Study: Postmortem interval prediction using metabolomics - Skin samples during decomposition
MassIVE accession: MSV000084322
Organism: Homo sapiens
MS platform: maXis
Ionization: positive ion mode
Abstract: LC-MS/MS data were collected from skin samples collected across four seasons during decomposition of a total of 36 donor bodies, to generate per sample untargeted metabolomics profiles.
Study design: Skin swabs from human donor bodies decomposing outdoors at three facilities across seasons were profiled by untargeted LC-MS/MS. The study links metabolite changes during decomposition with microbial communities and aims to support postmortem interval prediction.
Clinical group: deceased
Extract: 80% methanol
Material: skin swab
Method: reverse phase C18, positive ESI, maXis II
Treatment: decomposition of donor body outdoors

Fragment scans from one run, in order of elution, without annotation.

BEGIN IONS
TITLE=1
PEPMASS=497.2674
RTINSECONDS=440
95.075 8
102.059 10
145.104 14
163.070 10
163.112 9
165.115 8
176.100 11
181.081 8
195.086 9
195.123 8
195.147 8
205.144 8
215.191 8
295.230 10
296.217 8
299.228 8
329.086 9
351.149 10
357.253 10
365.144 9
365.190 29
366.201 9
377.293 17
385.041 10
385.112 11
393.196 15
438.297 9
441.207 15
442.216 8
459.287 8
478.413 13
479.390 34
490.465 31
495.232 12
495.269 28
497.268 100
END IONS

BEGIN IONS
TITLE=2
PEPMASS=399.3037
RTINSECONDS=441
111.123 23
113.037 39
119.090 66
125.094 52
160.060 71
163.070 49
168.068 89
185.134 56
185.153 66
191.107 65
205.166 77
221.125 54
229.183 66
263.023 76
275.192 56
285.270 48
295.083 78
311.289 50
356.105 39
368.353 60
377.254 44
379.159 40
379.320 22
380.206 59
380.328 33
381.333 73
383.282 70
396.837 27
397.200 45
397.294 45
397.341 100
END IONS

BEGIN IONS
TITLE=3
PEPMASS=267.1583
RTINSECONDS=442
147.067 100
231.126 70
234.027 30
END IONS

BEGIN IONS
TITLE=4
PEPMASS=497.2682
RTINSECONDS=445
111.086 8
135.123 8
152.114 14
165.128 7
171.103 8
181.117 12
183.172 18
189.083 9
191.179 7
205.088 8
212.133 7
277.179 9
277.219 28
278.205 10
283.173 7
284.249 9
287.245 6
295.226 8
296.232 7
311.254 8
324.178 8
325.275 8
331.246 6
337.109 8
345.131 7
352.218 6
378.287 6
385.132 11
432.385 6
441.179 16
442.228 8
463.339 7
480.344 11
495.256 15
495.342 9
497.271 100
END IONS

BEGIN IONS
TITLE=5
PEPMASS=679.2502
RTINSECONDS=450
101.101 2
140.072 3
161.102 3
189.120 3
203.138 2
215.131 3
223.134 3
227.130 5
233.166 3
243.080 3
261.103 2
289.131 2
331.226 2
337.053 6
337.103 34
338.106 3
338.189 3
339.116 3
365.030 5
365.074 11
365.135 100
366.140 22
367.147 2
367.234 2
505.341 2
623.417 3
640.281 2
661.367 2
676.412 5
677.416 4
677.494 2
END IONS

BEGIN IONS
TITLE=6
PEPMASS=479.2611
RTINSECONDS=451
81.033 6
95.086 5
113.063 6
123.120 4
125.101 9
135.089 7
149.111 5
153.095 5
167.076 6
178.153 5
183.099 4
189.097 6
193.146 4
223.155 3
233.198 3
259.102 6
261.110 5
263.207 5
273.187 4
281.216 4
283.154 4
292.254 4
337.110 5
367.126 3
396.338 5
405.179 7
423.201 10
424.194 6
425.216 4
427.240 4
436.367 4
459.386 6
463.347 5
476.347 5
477.289 5
479.261 100
END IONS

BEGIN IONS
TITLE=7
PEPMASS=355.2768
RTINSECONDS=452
99.059 13
100.077 15
113.054 11
159.118 3
163.101 14
220.857 12
221.187 12
223.207 11
227.122 11
249.985 8
251.213 15
291.288 16
296.041 11
311.268 14
313.288 9
314.098 3
314.315 7
331.297 26
332.288 18
333.320 11
335.308 10
337.263 10
337.317 11
350.150 14
351.299 11
355.277 100
END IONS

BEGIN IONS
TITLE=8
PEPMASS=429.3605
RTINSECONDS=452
105.069 15
133.008 18
137.115 26
154.063 18
157.096 27
163.141 17
175.109 20
175.151 26
177.135 19
177.160 29
187.146 25
202.145 17
213.129 21
213.159 33
222.141 18
227.120 23
233.157 41
236.174 25
253.182 22
261.105 18
263.223 18
266.203 17
272.168 19
295.005 20
295.242 19
313.260 26
394.349 16
395.334 35
398.251 18
409.375 26
411.352 19
413.361 34
427.295 24
427.325 100
427.358 30
429.366 57
END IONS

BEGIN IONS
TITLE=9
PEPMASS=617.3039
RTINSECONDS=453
125.122 3
137.130 2
179.067 6
203.020 3
231.037 4
259.026 9
269.138 18
270.182 2
275.028 2
285.193 3
287.024 3
287.105 3
309.286 2
315.060 3
315.102 22
331.096 3
333.104 6
334.115 2
339.228 2
351.140 3
389.175 8
405.158 4
487.185 4
505.195 2
515.229 3
529.318 2
543.173 3
543.232 4
561.180 5
561.245 11
562.222 4
599.387 3
613.423 3
615.389 5
615.496 2
617.300 100
END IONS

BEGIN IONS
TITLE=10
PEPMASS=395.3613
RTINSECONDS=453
97.101 17
119.084 11
121.098 10
133.095 18
137.139 14
145.101 13
159.122 12
161.131 34
165.091 8
174.135 18
183.954 15
186.119 12
187.146 9
189.162 11
191.229 9
195.116 9
196.096 17
199.150 13
204.777 4
211.153 12
213.182 7
215.147 9
247.211 10
255.175 8
259.220 5
299.241 8
301.244 12
301.289 15
311.283 11
321.315 5
333.176 5
351.311 8
361.277 9
377.337 11
393.256 18
395.358 100
END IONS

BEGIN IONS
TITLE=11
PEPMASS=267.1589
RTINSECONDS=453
251.201 100
264.995 17
END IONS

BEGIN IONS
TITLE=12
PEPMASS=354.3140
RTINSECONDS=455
95.020 37
97.107 17
125.099 54
127.083 7
132.087 27
147.083 47
151.115 28
191.135 35
195.174 31
217.183 23
221.236 30
222.059 20
225.134 21
233.047 20
275.277 16
301.289 21
303.280 18
313.283 32
319.281 27
320.343 9
329.196 19
331.267 31
331.292 50
332.294 31
337.310 26
349.326 17
354.311 100
END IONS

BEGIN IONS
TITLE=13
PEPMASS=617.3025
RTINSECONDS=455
120.964 3
167.065 5
175.110 3
179.058 6
195.063 3
203.002 4
251.125 3
254.125 3
259.033 9
269.107 4
269.142 4
270.136 3
281.137 3
315.099 9
316.108 3
327.279 3
331.083 3
337.109 2
351.137 6
389.165 12
397.309 3
405.169 3
458.277 3
461.342 3
516.214 4
542.267 3
543.234 4
561.191 4
561.219 4
561.262 6
582.268 3
604.461 2
614.439 2
615.419 6
615.445 6
617.302 100
END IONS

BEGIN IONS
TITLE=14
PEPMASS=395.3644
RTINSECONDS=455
109.075 22
119.075 20
135.120 15
141.056 18
145.093 23
147.105 16
154.089 23
159.119 26
163.153 15
173.128 17
182.101 24
187.142 16
189.162 19
200.150 19
229.185 19
235.240 22
239.202 15
244.216 16
258.217 17
271.257 18
273.216 17
297.262 27
301.278 14
303.198 19
305.112 22
315.318 17
316.174 25
329.272 17
329.324 24
341.215 15
378.323 28
379.335 18
380.221 21
380.318 31
393.279 25
395.361 100
END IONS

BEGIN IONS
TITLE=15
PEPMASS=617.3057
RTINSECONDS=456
129.062 2
161.114 2
168.099 3
177.032 2
179.068 14
186.107 2
195.050 2
217.197 2
259.023 7
260.032 3
261.071 2
269.081 2
269.129 11
270.139 2
275.024 3
313.230 3
315.094 14
316.076 2
319.126 2
331.085 5
333.065 3
333.105 6
337.114 4
389.171 8
390.181 2
487.107 2
487.172 2
515.206 2
515.238 4
517.267 2
543.232 4
544.193 2
545.225 2
561.234 3
615.422 6
617.306 100
END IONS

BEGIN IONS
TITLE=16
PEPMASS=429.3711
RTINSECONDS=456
95.079 23
106.050 21
133.083 24
137.132 23
149.097 21
155.078 25
175.151 22
177.023 20
181.159 25
186.150 24
207.080 20
207.212 22
214.156 34
223.135 29
225.165 25
233.078 23
253.143 19
253.193 20
271.208 20
271.249 19
279.220 30
341.291 19
345.283 20
367.345 22
372.264 21
382.354 25
393.360 40
409.339 34
410.363 39
411.372 35
413.205 19
413.335 28
413.364 22
427.304 38
427.349 100
429.366 97
END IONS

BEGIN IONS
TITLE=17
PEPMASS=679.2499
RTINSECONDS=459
153.094 2
169.102 2
169.126 3
175.096 2
207.128 2
223.169 3
225.109 3
227.117 4
265.148 2
267.151 3
277.203 3
309.241 4
309.283 8
310.263 5
327.204 3
337.101 38
338.105 10
339.102 5
349.110 3
363.233 3
364.086 3
365.035 2
365.138 100
366.137 18
367.143 4
388.228 2
447.312 3
472.267 3
631.375 2
634.389 3
634.958 2
659.465 2
675.430 2
676.448 3
677.359 3
679.242 2
END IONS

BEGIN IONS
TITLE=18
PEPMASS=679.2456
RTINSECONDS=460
157.120 4
167.046 3
175.127 3
180.141 3
190.115 2
198.088 3
225.105 4
228.140 4
247.098 3
247.156 4
261.078 2
261.098 4
261.126 3
292.151 3
309.183 3
309.278 13
333.199 2
333.215 3
337.030 4
337.105 37
338.097 6
338.130 3
350.191 3
364.909 2
365.043 2
365.136 100
365.212 2
366.086 5
366.139 20
367.131 5
368.144 3
424.220 3
438.278 2
441.295 3
515.482 3
639.352 3
END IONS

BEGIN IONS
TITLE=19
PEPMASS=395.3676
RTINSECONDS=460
91.055 9
93.070 11
107.084 13
109.105 12
117.074 10
133.099 14
137.120 10
159.113 18
160.095 8
161.120 9
165.156 10
174.129 22
185.129 18
195.025 9
213.167 11
232.221 9
255.177 12
255.206 8
261.245 12
263.269 10
269.215 9
275.281 8
280.271 10
287.272 10
289.300 13
301.279 10
315.294 12
337.117 19
377.299 10
377.327 12
379.285 12
379.326 23
393.220 10
393.279 8
393.354 9
395.365 100
END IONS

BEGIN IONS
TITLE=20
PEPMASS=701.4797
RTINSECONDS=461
161.138 59
178.163 48
187.018 46
201.128 49
215.140 66
233.055 100
261.128 54
271.069 45
275.061 64
287.210 47
291.028 52
295.227 52
319.145 43
321.236 60
337.060 90
337.098 47
344.136 65
350.041 46
365.127 65
387.206 43
401.226 96
405.207 69
421.152 54
442.112 43
457.287 58
513.366 82
548.233 80
592.460 53
593.489 88
639.418 57
683.626 49
684.485 60
685.473 46
699.445 93
699.517 45
699.593 45
END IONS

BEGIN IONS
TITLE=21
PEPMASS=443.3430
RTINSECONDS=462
95.082 32
97.049 45
123.116 44
124.095 35
147.073 46
147.116 63
159.119 82
165.086 67
175.118 36
187.145 39
192.182 34
203.133 31
205.203 34
211.135 47
213.162 36
217.153 40
219.178 33
249.160 37
259.036 34
263.275 44
267.253 37
279.229 52
299.240 36
315.103 47
336.232 32
389.045 32
391.331 34
407.344 55
423.368 32
424.352 36
427.301 33
427.361 61
428.339 52
441.308 66
441.350 84
441.366 100
END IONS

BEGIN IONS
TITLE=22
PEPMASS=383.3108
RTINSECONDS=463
85.062 4
99.082 4
110.106 7
129.059 4
177.153 4
179.128 6
181.148 5
189.159 4
231.032 8
267.271 6
273.209 8
273.248 9
285.126 6
305.283 5
307.261 6
323.284 3
327.282 5
354.055 3
359.186 4
361.197 7
363.325 6
367.332 4
381.123 7
381.220 9
381.258 9
381.319 6
383.316 100
END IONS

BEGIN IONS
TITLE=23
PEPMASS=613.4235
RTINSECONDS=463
114.053 19
139.057 12
175.078 14
177.123 16
179.101 14
183.139 14
191.109 14
198.106 14
205.166 25
207.132 21
214.129 14
231.202 19
245.076 16
249.217 16
263.197 14
265.216 16
279.225 23
289.269 16
292.142 14
295.180 17
295.233 18
296.221 14
297.144 13
297.204 13
303.191 14
305.224 15
311.102 17
331.261 13
343.331 15
355.318 17
370.196 13
427.365 20
512.376 13
610.346 26
611.413 23
613.416 100
END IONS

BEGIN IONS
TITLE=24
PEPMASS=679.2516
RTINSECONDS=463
105.069 4
109.088 3
119.083 2
173.114 4
211.151 3
233.175 3
239.202 2
239.238 4
279.168 2
297.261 4
309.249 2
319.221 2
336.227 3
337.106 56
338.109 10
339.113 7
365.135 100
365.341 3
366.134 18
367.136 4
381.290 4
399.202 3
399.318 5
402.270 3
437.230 2
455.409 2
493.855 3
535.285 2
537.329 3
563.376 4
647.390 3
659.454 2
661.495 3
676.414 4
677.346 5
677.460 4
END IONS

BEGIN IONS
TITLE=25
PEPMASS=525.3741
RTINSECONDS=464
105.075 4
127.082 3
168.032 3
181.127 2
187.155 2
205.050 3
207.220 4
209.089 2
212.107 2
223.101 3
226.105 3
235.057 2
243.193 2
255.122 2
255.144 3
263.160 2
327.205 3
349.207 2
349.238 2
351.221 3
353.190 2
377.300 2
387.291 3
397.260 2
421.358 2
451.257 2
486.421 2
497.307 3
509.405 7
510.382 2
511.424 3
522.365 3
522.589 2
523.168 2
523.355 22
525.373 100
END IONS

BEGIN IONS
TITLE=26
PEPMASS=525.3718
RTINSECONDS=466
99.047 9
107.076 8
111.081 9
162.128 11
173.136 9
179.104 7
185.063 9
187.102 7
193.099 8
199.151 8
207.095 12
209.127 7
211.101 12
217.134 7
226.152 9
235.185 7
251.005 8
251.202 9
257.221 7
263.177 8
267.114 7
267.212 8
275.107 8
277.175 8
291.191 8
325.103 11
325.290 10
393.167 8
397.277 8
407.319 7
425.375 7
466.327 7
509.379 10
510.373 7
523.223 8
523.354 100
END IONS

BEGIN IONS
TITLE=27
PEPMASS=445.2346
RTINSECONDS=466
95.050 22
111.078 25
125.135 22
132.078 27
142.060 26
151.153 21
157.099 21
157.122 18
179.072 40
215.130 18
217.159 25
227.186 18
235.135 22
235.174 21
244.192 21
253.202 18
259.036 27
275.183 20
280.241 17
283.266 22
303.229 22
313.254 20
315.094 18
333.093 23
343.148 20
389.114 20
389.166 19
391.172 28
405.242 34
407.320 21
425.363 28
426.327 20
427.320 30
442.278 22
443.328 89
445.238 100
END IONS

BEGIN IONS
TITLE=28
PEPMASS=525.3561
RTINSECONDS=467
95.089 4
113.017 3
135.123 3
139.079 3
147.119 3
153.074 3
176.149 3
179.101 3
189.140 2
189.166 4
201.165 4
205.086 3
209.109 3
213.158 3
215.160 3
217.161 11
223.098 4
227.176 3
228.180 3
241.083 4
255.209 3
269.210 3
273.188 2
277.190 3
280.184 3
293.236 2
313.262 3
323.259 3
327.203 3
373.307 2
406.317 3
509.318 3
523.233 7
523.358 100
523.422 3
525.354 35
END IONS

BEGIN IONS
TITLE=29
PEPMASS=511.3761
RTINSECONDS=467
119.087 9
131.085 11
141.051 13
167.104 22
187.118 16
187.148 100
188.157 17
191.117 11
191.180 10
199.096 13
201.157 12
202.147 11
203.176 14
205.134 11
209.109 10
239.187 10
247.143 25
247.168 24
248.176 13
255.225 15
256.220 13
256.969 13
261.188 19
266.242 9
327.202 13
343.250 14
391.236 11
391.340 12
425.305 12
451.322 22
452.378 21
493.398 10
495.410 10
508.362 9
509.313 18
511.375 34
END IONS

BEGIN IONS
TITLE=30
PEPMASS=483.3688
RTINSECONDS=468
97.097 7
99.051 4
109.100 3
111.045 4
121.102 3
169.084 4
189.095 4
189.151 5
201.149 3
207.099 5
211.110 5
215.178 5
217.162 3
228.111 4
233.076 4
255.154 3
257.153 3
261.122 3
267.134 4
295.227 3
298.261 3
303.193 9
316.859 3
345.145 4
353.267 4
386.298 5
438.353 3
441.315 3
445.351 3
448.366 3
463.318 4
465.371 3
481.278 4
481.301 3
481.358 12
483.371 100
END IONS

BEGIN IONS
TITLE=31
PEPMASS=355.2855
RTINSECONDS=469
94.982 85
95.091 60
96.086 70
107.091 78
125.096 46
125.128 70
139.107 74
152.158 68
153.133 43
155.171 51
165.081 46
167.147 43
171.120 60
171.136 49
179.190 63
185.154 53
196.095 51
199.126 47
199.165 45
205.205 42
213.185 70
218.878 56
224.194 46
227.201 41
228.055 54
235.201 71
239.224 55
247.231 52
299.287 43
319.190 51
331.246 100
331.299 100
349.254 43
353.257 59
353.295 67
353.336 40
END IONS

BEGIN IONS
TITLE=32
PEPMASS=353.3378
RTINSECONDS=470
97.014 59
97.098 90
125.095 47
129.087 43
135.061 67
147.121 43
154.131 59
157.125 74
177.054 56
177.165 47
183.101 26
185.137 49
193.130 37
199.163 52
207.213 53
213.160 46
238.230 69
251.275 88
265.244 100
277.176 89
279.227 57
313.285 46
319.284 53
331.282 63
331.311 43
335.336 90
337.290 33
351.126 42
351.309 48
END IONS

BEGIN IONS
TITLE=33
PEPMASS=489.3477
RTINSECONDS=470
135.121 13
161.135 28
173.061 18
191.181 18
199.159 13
203.155 15
203.187 13
218.027 17
220.113 9
221.145 9
242.194 15
243.108 14
245.197 12
251.090 11
261.112 12
270.775 10
289.218 18
298.195 14
351.286 11
396.366 8
404.188 5
411.291 15
411.321 100
412.307 13
414.276 17
428.251 15
435.343 12
455.358 16
469.416 15
486.432 9
487.174 18
487.357 38
END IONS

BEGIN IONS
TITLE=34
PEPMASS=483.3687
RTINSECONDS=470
95.083 21
161.058 18
163.111 12
175.097 16
179.099 14
182.113 18
187.116 17
191.096 15
195.128 14
207.093 12
227.135 13
240.210 13
283.185 13
307.287 21
312.255 13
314.289 18
315.178 12
324.250 22
341.285 14
355.320 21
389.221 14
398.364 17
418.359 18
437.354 17
441.348 24
445.304 16
445.378 22
462.340 15
464.380 11
465.347 24
465.397 12
467.404 12
467.450 15
480.237 14
481.288 40
481.355 100
END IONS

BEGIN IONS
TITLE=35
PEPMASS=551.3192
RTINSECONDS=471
97.049 3
115.966 2
147.113 2
189.154 2
207.143 2
223.109 2
225.153 2
231.136 2
238.090 2
259.191 2
275.184 3
275.233 2
292.165 2
298.147 3
315.290 2
317.291 2
320.300 2
327.149 2
333.212 2
373.205 2
376.164 2
377.190 2
421.172 3
449.252 3
451.267 6
452.237 2
477.189 3
477.241 2
478.216 2
515.305 2
549.212 3
549.312 2
549.366 4
549.388 5
549.425 3
551.316 100
END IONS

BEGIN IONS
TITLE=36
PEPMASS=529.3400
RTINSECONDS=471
151.077 45
153.018 22
189.109 36
195.062 36
217.027 16
227.093 25
227.128 46
245.137 23
245.187 14
246.134 16
251.056 100
251.127 17
252.004 23
252.060 30
256.267 15
269.060 70
270.067 22
281.136 17
287.086 17
301.279 16
321.236 14
325.128 100
325.189 15
326.132 15
327.131 17
339.310 28
340.309 27
381.189 62
382.198 25
399.236 19
425.228 16
455.259 15
493.374 18
511.372 35
511.437 15
526.425 23
END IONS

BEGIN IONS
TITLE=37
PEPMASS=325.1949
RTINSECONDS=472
121.107 9
165.144 16
187.171 13
248.240 12
249.151 5
252.046 7
265.260 6
293.284 11
305.222 7
323.242 9
325.199 100
END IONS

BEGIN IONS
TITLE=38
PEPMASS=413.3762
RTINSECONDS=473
105.069 8
111.110 6
125.120 7
129.124 7
131.089 7
159.112 18
173.130 15
175.148 7
177.122 9
187.144 11
191.185 13
192.086 6
193.194 7
199.149 13
201.160 6
211.126 7
213.148 6
215.178 9
222.225 6
227.180 6
235.208 7
241.181 6
247.252 6
254.198 6
255.211 14
256.203 7
297.195 9
297.250 6
393.250 6
393.327 8
395.314 18
395.367 73
396.305 6
396.364 27
411.349 11
413.372 100
END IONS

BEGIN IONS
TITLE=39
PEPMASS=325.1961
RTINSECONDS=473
173.094 16
263.145 7
265.251 10
273.145 9
284.052 17
289.287 12
322.251 7
323.194 24
325.193 100
END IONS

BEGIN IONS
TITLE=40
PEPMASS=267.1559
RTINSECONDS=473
95.086 100
209.079 30
223.110 79
233.162 80
240.168 42
265.243 71
END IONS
